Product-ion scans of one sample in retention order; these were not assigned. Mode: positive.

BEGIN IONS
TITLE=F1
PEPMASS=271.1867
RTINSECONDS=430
57.046 5
72.069 3
84.955 3
95.086 4
105.035 3
130.016 5
144.005 8
148.027 7
157.070 4
162.017 5
176.981 5
180.027 7
184.978 4
186.977 9
190.953 6
194.961 3
201.057 3
205.074 6
206.923 3
208.964 9
209.988 5
212.972 7
226.972 14
227.999 4
228.966 3
231.000 7
232.104 3
233.102 8
237.047 4
239.152 3
240.238 100
241.241 20
248.129 26
249.133 4
251.111 32
254.253 14
END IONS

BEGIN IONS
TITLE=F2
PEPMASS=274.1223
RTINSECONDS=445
55.029 4
57.047 7
95.085 3
97.102 6
127.119 5
157.070 3
171.148 3
192.949 3
198.938 4
205.073 5
207.063 3
208.963 4
209.067 4
211.027 6
212.971 4
215.093 12
216.948 5
226.973 5
229.035 11
231.087 3
233.102 25
234.957 29
235.176 4
248.127 15
249.132 4
251.111 100
252.114 8
252.966 13
END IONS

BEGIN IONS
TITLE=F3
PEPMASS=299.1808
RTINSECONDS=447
57.047 16
91.052 6
139.059 10
148.064 19
149.063 5
157.070 96
158.069 6
169.062 8
177.058 22
178.066 68
179.066 9
185.055 5
186.063 40
190.954 7
195.069 5
195.967 5
203.133 11
208.963 6
213.976 6
215.093 15
226.973 10
233.103 20
234.917 5
236.956 16
240.237 59
241.071 8
251.111 100
252.115 10
254.964 20
258.124 17
259.080 5
268.266 6
274.126 8
277.095 7
295.105 12
299.184 63
END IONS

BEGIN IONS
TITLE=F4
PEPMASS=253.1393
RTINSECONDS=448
57.046 9
59.028 8
84.955 100
91.052 5
95.086 6
97.007 4
102.972 12
105.036 7
120.986 15
125.993 52
130.016 6
138.999 86
141.008 14
144.005 32
148.027 9
157.011 10
157.070 5
158.036 11
162.016 73
163.020 4
167.022 5
168.963 5
174.994 5
176.989 4
184.978 17
185.033 4
186.973 25
193.016 5
194.963 7
201.043 4
204.983 17
211.025 8
212.971 28
213.154 4
214.261 6
229.035 22
END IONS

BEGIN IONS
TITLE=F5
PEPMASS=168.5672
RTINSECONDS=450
56.941 4
72.069 4
78.989 26
84.955 19
86.014 9
88.978 21
93.019 4
97.008 100
102.014 6
102.991 5
111.999 8
114.048 3
120.029 29
121.005 8
125.009 11
127.130 9
128.957 9
130.015 43
138.999 15
146.970 9
148.027 64
END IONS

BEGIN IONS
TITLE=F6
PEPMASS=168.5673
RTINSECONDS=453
55.029 3
57.047 4
72.069 5
78.989 39
84.955 23
86.014 13
88.978 26
93.019 4
97.008 100
102.015 7
102.992 5
106.995 4
111.999 10
114.049 5
120.030 26
121.006 8
125.009 12
127.130 11
128.958 7
130.015 46
139.000 16
146.039 4
146.970 12
148.027 69
162.015 3
END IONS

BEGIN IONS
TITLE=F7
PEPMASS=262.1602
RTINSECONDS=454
60.990 7
79.013 15
91.052 32
95.015 5
117.075 14
129.077 4
195.123 32
201.117 5
203.133 100
204.136 20
205.129 3
219.127 7
223.153 4
END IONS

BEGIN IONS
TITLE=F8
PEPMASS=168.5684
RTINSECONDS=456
72.069 4
78.989 25
84.955 18
86.014 13
88.978 19
97.008 100
102.015 6
102.992 3
111.999 8
114.049 5
120.029 20
121.006 5
125.009 9
127.130 9
128.957 8
130.015 38
139.000 15
146.970 8
148.027 57
END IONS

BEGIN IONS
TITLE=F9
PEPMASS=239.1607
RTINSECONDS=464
57.047 6
59.028 3
91.052 6
139.059 8
140.967 3
143.053 3
148.065 20
149.032 6
150.023 4
157.070 100
158.979 4
166.078 4
176.990 7
181.994 3
195.000 10
200.005 12
203.135 3
END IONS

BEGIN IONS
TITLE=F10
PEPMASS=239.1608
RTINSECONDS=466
57.047 7
91.052 6
139.058 6
148.064 16
149.032 3
150.023 4
157.070 100
158.979 4
166.074 5
176.991 6
177.042 3
181.995 4
195.000 7
200.005 15
203.134 7
END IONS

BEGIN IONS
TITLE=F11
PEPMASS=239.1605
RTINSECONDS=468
57.046 7
69.057 4
91.052 6
139.058 7
140.968 4
148.064 20
149.033 4
150.024 5
157.070 100
158.069 4
158.979 9
176.989 12
181.994 5
184.978 4
194.999 10
200.005 21
203.132 5
214.979 3
218.013 4
END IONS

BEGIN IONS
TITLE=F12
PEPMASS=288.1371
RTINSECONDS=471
57.047 7
69.056 8
71.073 3
81.064 5
93.069 4
121.107 4
139.120 5
141.136 4
157.069 5
223.082 5
229.108 14
237.096 4
247.117 21
262.143 17
263.146 5
265.126 100
277.095 4
288.141 4
END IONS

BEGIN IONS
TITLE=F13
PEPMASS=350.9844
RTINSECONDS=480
57.047 11
71.074 15
83.080 10
95.084 9
98.985 100
101.062 11
111.120 12
117.000 14
139.024 14
167.004 35
169.000 21
176.998 11
182.999 27
184.997 8
235.062 8
237.111 11
242.927 12
252.913 12
265.135 11
270.921 27
272.985 8
274.980 9
278.946 20
286.111 14
286.931 11
288.930 65
289.158 9
304.942 10
306.940 57
307.168 9
309.205 15
310.238 16
311.108 10
313.158 11
327.120 14
329.117 19
END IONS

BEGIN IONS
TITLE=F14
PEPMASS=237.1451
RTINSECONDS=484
57.047 100
69.056 24
71.072 22
81.064 19
83.080 19
91.052 23
95.085 24
109.963 24
112.994 18
123.087 16
125.009 16
132.011 20
138.972 16
150.023 72
150.973 34
158.011 16
166.038 22
166.968 22
167.979 27
168.984 38
171.967 15
174.994 33
176.023 30
184.978 77
185.110 20
186.037 19
186.118 18
190.972 19
194.973 37
195.042 51
196.971 21
198.010 26
198.191 21
207.061 15
212.972 65
214.980 42
END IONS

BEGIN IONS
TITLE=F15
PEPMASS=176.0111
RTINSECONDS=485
59.028 3
62.984 3
72.975 4
78.989 19
88.978 4
97.008 100
99.004 3
106.995 94
116.981 54
120.029 5
122.025 6
125.009 89
130.015 6
134.067 6
134.995 5
143.022 8
148.027 17
151.026 3
153.006 8
158.012 4
END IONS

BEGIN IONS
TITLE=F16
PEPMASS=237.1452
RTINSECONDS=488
55.029 26
57.047 90
59.028 28
69.056 24
71.073 24
79.046 22
81.064 17
91.052 20
95.085 31
101.062 15
107.089 22
109.105 32
125.971 20
149.021 25
150.022 54
166.040 22
166.967 15
167.032 20
168.984 69
173.115 14
174.994 33
176.022 33
179.114 20
184.978 65
185.016 17
186.118 16
186.993 17
194.975 32
195.041 30
196.970 14
198.009 19
198.194 21
202.988 18
212.971 100
214.979 36
235.174 17
END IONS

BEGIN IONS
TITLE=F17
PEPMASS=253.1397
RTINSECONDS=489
56.942 8
57.047 20
59.028 7
67.039 4
81.064 7
84.955 100
95.085 6
98.985 8
102.972 8
109.104 5
120.987 8
125.008 4
125.993 45
132.911 4
135.124 5
139.000 78
144.005 34
148.026 7
157.011 9
162.016 69
166.967 5
168.963 7
176.989 6
180.027 4
184.978 25
185.032 5
186.974 23
193.017 5
194.962 9
195.111 4
204.983 20
209.990 4
211.025 8
212.971 31
213.156 4
229.035 15
END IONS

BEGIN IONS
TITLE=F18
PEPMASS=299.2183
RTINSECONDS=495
57.047 19
69.056 15
81.063 11
83.080 7
93.068 7
97.065 6
107.088 7
135.125 13
138.999 7
153.137 5
178.930 5
184.975 5
190.961 8
206.926 12
208.963 12
213.976 6
226.972 12
232.933 6
233.139 8
234.918 19
236.956 17
240.238 24
243.123 5
250.942 7
251.111 14
252.927 10
254.965 22
258.147 10
259.170 10
261.132 13
268.267 14
274.162 7
276.158 100
277.162 17
279.141 61
299.221 68
END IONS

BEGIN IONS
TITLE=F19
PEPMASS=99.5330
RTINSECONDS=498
55.030 4
56.942 14
59.028 20
60.024 100
END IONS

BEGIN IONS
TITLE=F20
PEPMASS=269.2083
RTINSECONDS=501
55.030 4
57.047 11
59.028 5
69.057 7
71.073 4
81.063 8
83.080 4
91.052 5
93.069 3
95.085 10
98.985 4
105.037 4
107.088 4
109.105 4
121.107 6
130.015 4
135.124 4
138.972 3
144.005 5
148.028 6
156.983 3
159.126 3
166.969 15
174.995 9
184.978 100
186.976 6
198.011 5
202.987 13
207.993 15
212.971 3
226.003 16
248.126 4
END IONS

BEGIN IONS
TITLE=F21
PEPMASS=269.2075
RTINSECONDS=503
55.029 4
57.047 14
69.056 6
71.074 4
81.063 8
83.079 4
84.956 4
91.052 25
95.085 14
98.984 12
105.036 4
107.088 4
109.105 5
119.091 5
123.123 4
128.958 3
133.109 3
135.127 3
138.972 6
144.005 5
148.027 7
156.983 7
166.968 19
174.994 10
180.026 4
182.015 4
184.978 100
185.979 10
186.976 9
202.988 26
204.981 3
207.993 17
223.082 3
226.003 19
248.132 5
END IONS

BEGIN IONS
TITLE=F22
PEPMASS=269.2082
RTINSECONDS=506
57.047 15
81.064 5
83.080 3
91.052 15
95.085 6
98.985 100
109.105 3
117.000 10
148.028 4
162.017 3
166.969 8
174.994 5
184.979 56
185.978 5
202.989 9
207.994 7
226.003 9
END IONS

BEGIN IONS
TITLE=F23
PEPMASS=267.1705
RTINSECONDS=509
57.047 12
91.052 7
95.085 4
98.985 100
117.000 16
166.968 13
174.993 6
184.978 46
185.978 4
186.974 3
202.988 9
207.993 6
226.003 5
END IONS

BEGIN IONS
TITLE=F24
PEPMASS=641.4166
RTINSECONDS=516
107.089 22
119.091 21
121.107 30
125.103 16
133.109 13
143.094 14
145.110 17
149.105 30
151.084 17
157.110 26
159.126 23
163.121 16
165.100 35
171.126 25
173.142 14
183.125 17
189.136 12
191.152 12
197.141 16
199.156 14
203.151 43
207.146 18
209.140 17
215.150 25
221.161 100
222.164 13
223.155 20
225.170 13
237.154 14
251.184 14
263.183 17
287.202 13
323.200 13
364.238 13
549.369 91
550.372 36
END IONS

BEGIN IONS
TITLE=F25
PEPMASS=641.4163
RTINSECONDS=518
107.089 17
119.091 17
121.107 24
125.103 16
133.109 14
143.094 15
145.110 13
149.105 23
151.084 14
157.110 24
159.126 16
163.121 16
165.100 36
171.126 19
173.142 12
183.126 18
185.142 13
189.137 12
197.141 17
199.156 12
203.151 43
207.146 17
209.140 17
215.150 23
221.161 100
222.164 12
223.155 20
225.171 14
237.154 12
251.184 14
263.184 17
281.193 12
323.201 12
364.238 12
549.369 85
550.372 33
END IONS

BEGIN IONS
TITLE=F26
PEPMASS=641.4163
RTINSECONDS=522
107.089 16
119.091 16
121.107 24
125.103 14
133.109 13
143.094 15
145.110 15
149.105 23
151.085 16
157.110 22
159.126 18
161.105 12
163.121 15
165.100 44
171.126 20
173.142 15
183.126 16
197.141 19
199.157 12
203.151 41
207.146 16
209.140 18
211.156 12
215.150 22
221.161 98
222.164 15
223.155 19
225.171 14
251.185 13
263.183 18
281.192 14
287.202 12
323.201 13
364.238 14
549.369 100
550.373 32
END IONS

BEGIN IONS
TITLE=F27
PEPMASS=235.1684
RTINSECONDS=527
56.942 5
57.047 100
58.051 3
69.057 4
81.063 6
91.053 4
123.050 5
125.009 4
140.960 3
149.010 3
150.023 3
159.113 5
163.084 8
168.982 3
173.111 10
175.073 4
177.100 6
179.116 75
180.119 10
181.108 6
182.115 11
184.978 5
212.971 8
219.097 3
219.144 5
END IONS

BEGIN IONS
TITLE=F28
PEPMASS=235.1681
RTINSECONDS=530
55.029 4
56.941 5
57.047 63
69.057 4
75.035 4
91.052 3
119.091 5
121.071 7
147.054 5
152.055 5
161.104 3
163.085 100
164.088 8
168.982 4
173.110 6
177.101 35
178.106 5
179.116 54
180.120 6
182.116 14
184.979 5
191.121 4
195.111 24
212.972 4
219.099 3
END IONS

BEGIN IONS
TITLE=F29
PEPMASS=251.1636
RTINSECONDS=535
55.029 6
57.047 18
59.028 6
69.056 5
81.063 6
84.955 34
91.052 5
95.085 5
98.986 5
105.036 16
117.075 4
118.083 5
120.063 28
125.993 13
133.072 8
139.000 27
144.006 10
145.026 4
150.076 21
152.056 100
153.058 10
156.984 5
161.105 58
162.017 21
162.111 14
163.085 39
166.968 10
174.995 11
177.101 6
181.046 7
184.978 45
186.975 13
202.988 8
204.984 10
212.971 5
229.036 4
END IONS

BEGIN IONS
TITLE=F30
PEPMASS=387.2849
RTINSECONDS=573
56.941 1
67.040 1
69.056 3
79.046 1
81.063 16
93.069 2
95.085 5
98.985 1
107.089 1
109.105 1
112.996 1
121.107 2
123.123 1
131.009 13
132.012 1
135.002 1
137.141 2
149.021 8
150.024 1
153.014 1
167.032 10
168.035 1
185.043 1
223.055 1
385.291 4
387.285 100
END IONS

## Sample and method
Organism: Taonia atomaria
Mass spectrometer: LCMS-qTOF
Preparation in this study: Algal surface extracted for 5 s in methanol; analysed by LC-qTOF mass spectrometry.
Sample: material: algal surface extract; extract: methanol, 5 s surface dip
Project: Taonia atomaria EMPREINTES project
